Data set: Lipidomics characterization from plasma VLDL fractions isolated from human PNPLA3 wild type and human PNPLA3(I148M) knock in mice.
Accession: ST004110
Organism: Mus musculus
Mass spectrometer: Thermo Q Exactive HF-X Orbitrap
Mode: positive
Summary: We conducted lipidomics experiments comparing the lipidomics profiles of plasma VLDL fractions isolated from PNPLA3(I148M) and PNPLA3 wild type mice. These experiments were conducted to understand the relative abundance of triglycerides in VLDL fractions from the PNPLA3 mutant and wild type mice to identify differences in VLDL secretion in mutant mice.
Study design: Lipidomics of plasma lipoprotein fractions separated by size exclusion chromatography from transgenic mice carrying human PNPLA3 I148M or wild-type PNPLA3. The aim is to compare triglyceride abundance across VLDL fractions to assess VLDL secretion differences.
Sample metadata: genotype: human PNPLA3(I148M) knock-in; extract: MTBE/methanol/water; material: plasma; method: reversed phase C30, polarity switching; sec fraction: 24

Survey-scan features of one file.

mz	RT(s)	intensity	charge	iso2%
214.1299	739	2.6e5	-	-
299.2581	739	2.3e5	-	-
310.1121	739	2.1e5	-	-
367.1705	739	2.0e5	-	-
240.1082	739	2.0e5	-	-
758.6781	739	1.7e5	-	-
386.3780	740	4.7e5	-	-
684.6123	740	4.2e5	-	-
792.5893	740	4.2e5	-	-
522.5078	740	3.7e5	-	-
255.0853	740	3.7e5	-	-
255.1814	740	3.1e5	-	-
325.1984	740	2.9e5	-	-
494.4764	740	2.8e5	-	-
384.3473	740	2.4e5	-	-
241.0696	740	2.4e5	-	-
747.6633	740	2.4e5	-	-
388.8006	740	2.4e5	-	-
229.1659	740	2.1e5	-	-
346.3331	741	5.4e5	-	-
226.1744	741	5.2e5	-	-
786.5252	741	3.3e5	-	-
415.2113	741	2.7e5	-	-
213.1098	741	2.6e5	-	-
430.3639	741	2.5e5	-	-
211.1805	741	2.4e5	-	-
780.5126	741	2.3e5	-	-
805.6221	741	2.1e5	-	-
311.1442	741	2.0e5	-	-
350.2981	741	1.9e5	-	-
726.6922	741	1.6e5	-	-
741.5548	742	6.5e5	-	-
395.3509	742	5.4e5	-	-
207.1240	742	3.4e5	-	-
241.1659	742	2.9e5	-	-
244.1404	742	2.9e5	-	-
423.3452	742	2.8e5	-	-
266.1474	742	2.7e5	-	-
227.1867	742	2.7e5	-	-
665.6017	742	2.6e5	-	-
567.4922	742	2.2e5	-	-
453.3253	742	2.2e5	-	-
244.1656	742	2.1e5	-	-
432.2806	742	1.9e5	-	-
319.2842	742	1.9e5	-	-
337.1602	742	1.8e5	-	-
414.2695	742	1.8e5	-	-
323.1825	742	1.8e5	-	-
307.2489	742	1.7e5	-	-
549.5359	743	3.8e5	-	-
577.5671	743	2.5e5	-	-
517.2566	743	2.4e5	-	-
613.1834	743	2.2e5	-	-
265.2386	743	2.1e5	-	-
546.4883	743	1.9e5	-	-
265.0035	743	1.8e5	-	-
323.1454	743	1.7e5	-	-
309.2034	743	1.6e5	-	-
750.7249	743	1.3e5	-	-
339.1774	744	2.0e5	-	-
227.1004	744	1.8e5	-	-
513.4198	744	1.7e5	-	-
839.7925	744	1.6e5	-	-
202.1383	744	1.5e5	-	-
255.2179	744	1.4e5	-	-
213.0870	744	2.4e5	-	-
761.6772	744	2.0e5	-	-
443.1830	744	2.0e5	-	-
551.2409	744	1.9e5	-	-
231.1200	744	1.4e5	-	-
275.2774	744	1.4e5	-	-
341.2662	745	2.1e5	-	-
365.1359	746	6.4e5	-	-
297.1219	746	2.0e5	-	-
288.9218	746	1.8e5	-	-
283.2129	746	1.4e5	-	-
229.1046	746	1.3e5	-	-
786.5049	747	2.5e5	-	-
308.2433	747	1.4e5	-	-
311.1825	748	2.0e5	-	-
679.6352	748	1.6e5	-	-
268.1762	748	1.4e5	-	-
399.3083	749	2.2e5	-	-
858.5994	750	3.1e5	1	-
221.1398	750	2.8e5	-	-
363.3104	750	1.9e5	-	-
255.1451	750	1.3e5	-	-
410.7616	751	4.6e5	2	-
443.3344	751	2.2e5	-	-
267.1569	751	1.9e5	-	-
309.2278	751	1.5e5	-	-
210.1700	751	1.4e5	-	-
875.7570	752	2.8e5	-	-
782.1721	752	2.4e5	-	-
940.5288	752	2.3e5	-	-
241.1294	752	2.0e5	-	-
359.1674	752	2.0e5	-	-
782.9894	752	1.9e5	-	-
246.1207	752	1.8e5	-	-
431.2171	752	1.8e5	-	-
409.2548	752	1.8e5	-	-
210.1795	752	1.6e5	-	-
309.1671	752	1.3e5	-	-
793.5607	752	5.3e5	2	-
805.0531	752	5.1e5	-	-
783.5056	752	4.8e5	-	-
872.5393	752	3.7e5	-	-
761.6877	752	3.1e5	1	-
820.5251	752	3.0e5	-	-
783.4642	752	2.5e5	-	-
866.5229	752	2.3e5	-	-
294.1548	752	2.0e5	-	-
496.3855	752	1.7e5	-	-
425.3665	752	1.6e5	-	-
281.1721	752	1.6e5	-	-
235.1915	752	1.5e5	-	-
293.1972	752	1.5e5	-	-
211.1441	752	1.4e5	-	-
301.4886	752	1.3e5	-	-
430.3800	753	5.5e5	-	-
700.5740	753	3.6e5	-	-
801.5443	753	2.6e5	-	-
475.3935	753	1.3e5	-	-
826.6077	754	2.4e5	-	-
782.1559	754	2.2e5	-	-
249.1708	754	2.0e5	-	-
219.1452	754	1.8e5	-	-
269.1971	754	1.8e5	-	-
313.1616	754	1.6e5	-	-
287.1465	754	1.5e5	-	-
437.3609	754	1.4e5	-	-
270.1560	754	1.3e5	-	-
717.6137	755	1.5e5	-	-
268.1760	755	1.4e5	-	-
335.2554	755	1.3e5	-	-
277.1407	756	2.3e5	-	-
726.6118	756	2.1e5	-	-
283.2244	756	2.0e5	-	-
333.2395	756	1.6e5	-	-
601.4718	756	1.5e5	-	-
876.7602	756	1.5e5	-	-
679.5757	757	6.5e5	1	-
430.3642	757	1.4e5	-	-
202.1477	757	1.4e5	-	-
721.5867	758	6.5e5	1	-
830.5675	758	6.2e5	1	-
267.1815	758	3.0e5	-	-
637.6246	758	2.2e5	-	-
325.1983	758	1.9e5	-	-
252.1449	758	1.8e5	-	-
231.1592	758	1.6e5	-	-
719.6508	758	1.6e5	-	-
443.1831	758	1.5e5	-	-
226.9515	758	1.5e5	-	-
546.2860	758	1.4e5	-	-
231.1197	758	1.4e5	-	-
629.5034	758	1.4e5	-	-
408.3318	758	1.4e5	-	-
385.2923	758	1.3e5	-	-
251.1502	759	3.1e5	-	-
237.1340	759	1.9e5	-	-
244.1656	759	1.7e5	-	-
452.3584	759	1.6e5	-	-
497.4245	759	1.4e5	-	-
283.1875	759	1.4e5	-	-
255.1064	759	1.8e5	-	-
319.2842	759	1.8e5	-	-
290.2338	759	1.5e5	-	-
257.1360	759	1.5e5	-	-
761.6770	759	1.5e5	-	-
557.4457	759	1.4e5	-	-
232.1545	760	1.8e5	-	-
265.2387	760	1.4e5	-	-
672.5259	761	2.8e5	-	-
740.5766	761	2.1e5	-	-
279.1813	761	1.4e5	-	-
291.2538	761	1.4e5	-	-
204.1596	761	1.4e5	-	-
256.0867	761	1.3e5	-	-
333.1880	762	2.5e5	-	-
785.6855	762	2.1e5	-	-
224.1499	762	1.6e5	-	-
297.1670	762	1.3e5	-	-
211.0926	762	1.3e5	-	-
306.2719	763	2.3e5	-	-
456.7913	764	2.9e5	-	-
420.3316	764	1.9e5	-	-
248.1353	764	1.6e5	-	-
842.5228	765	3.2e5	-	-
1159.3322	765	3.1e5	2	-
309.1305	765	1.7e5	-	-
210.1602	765	1.5e5	-	-
802.6069	766	6.6e5	1	-
1148.8426	766	6.4e5	-	-
759.9593	766	2.8e5	-	-
759.3529	766	2.8e5	-	-
388.2541	766	2.6e5	-	-
791.6907	766	2.4e5	-	-
811.5355	766	2.1e5	-	-
345.1885	766	1.9e5	-	-
